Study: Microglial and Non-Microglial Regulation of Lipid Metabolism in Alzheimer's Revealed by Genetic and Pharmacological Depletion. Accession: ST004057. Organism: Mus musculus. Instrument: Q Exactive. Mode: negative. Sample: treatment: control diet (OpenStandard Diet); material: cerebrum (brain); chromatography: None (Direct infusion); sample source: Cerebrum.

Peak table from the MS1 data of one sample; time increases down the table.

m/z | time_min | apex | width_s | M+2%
613.408 | 0.78 | 6.1e4 | 6 | -
574.955 | 0.78 | 5.5e4 | 6 | -
678.462 | 0.78 | 8.6e4 | 3 | -
719.284 | 0.78 | 8.1e4 | 12 | -
975.419 | 0.78 | 7.8e4 | 5 | -
938.830 | 0.78 | 6.9e4 | 7 | -
988.841 | 0.78 | 5.7e4 | 6 | -
577.453 | 0.79 | 7.8e4 | 7 | -
730.951 | 0.79 | 6.8e4 | 4 | -
711.365 | 0.79 | 5.4e4 | 5 | -
585.450 | 0.79 | 5.1e4 | 6 | -
742.385 | 0.80 | 2.1e5 | 13 | -
776.557 | 0.80 | 1.9e5 | 3 | -
859.471 | 0.80 | 1.6e5 | 34 | -
992.417 | 0.80 | 1.4e5 | 7 | -
553.278 | 0.80 | 1.4e5 | 5 | -
614.462 | 0.80 | 1.3e5 | 5 | -
603.388 | 0.80 | 1.2e5 | 11 | -
734.939 | 0.80 | 1.2e5 | 5 | -
718.401 | 0.80 | 1.1e5 | 15 | -
559.471 | 0.80 | 1.1e5 | 19 | -
575.315 | 0.80 | 1.1e5 | 3 | -
733.483 | 0.80 | 1.0e5 | 7 | -
635.138 | 0.80 | 9.9e4 | 7 | -
889.482 | 0.80 | 9.4e4 | 15 | -
945.544 | 0.80 | 8.8e4 | 4 | -
976.924 | 0.80 | 8.4e4 | 4 | -
655.309 | 0.80 | 7.9e4 | 7 | -
957.786 | 0.80 | 7.7e4 | 6 | -
685.304 | 0.80 | 7.4e4 | 6 | -
612.097 | 0.80 | 6.2e4 | 10 | -
656.941 | 0.80 | 6.0e4 | 7 | -
853.843 | 0.80 | 5.8e4 | 13 | -
685.319 | 0.80 | 5.4e4 | 4 | -
976.421 | 0.81 | 1.7e5 | 5 | -
674.946 | 0.81 | 7.3e4 | 4 | -
586.322 | 0.81 | 4.6e4 | 5 | -
829.461 | 0.86 | 1.2e5 | 30 | -
700.498 | 0.86 | 1.0e5 | 4 | -
747.495 | 0.86 | 9.2e4 | 6 | -
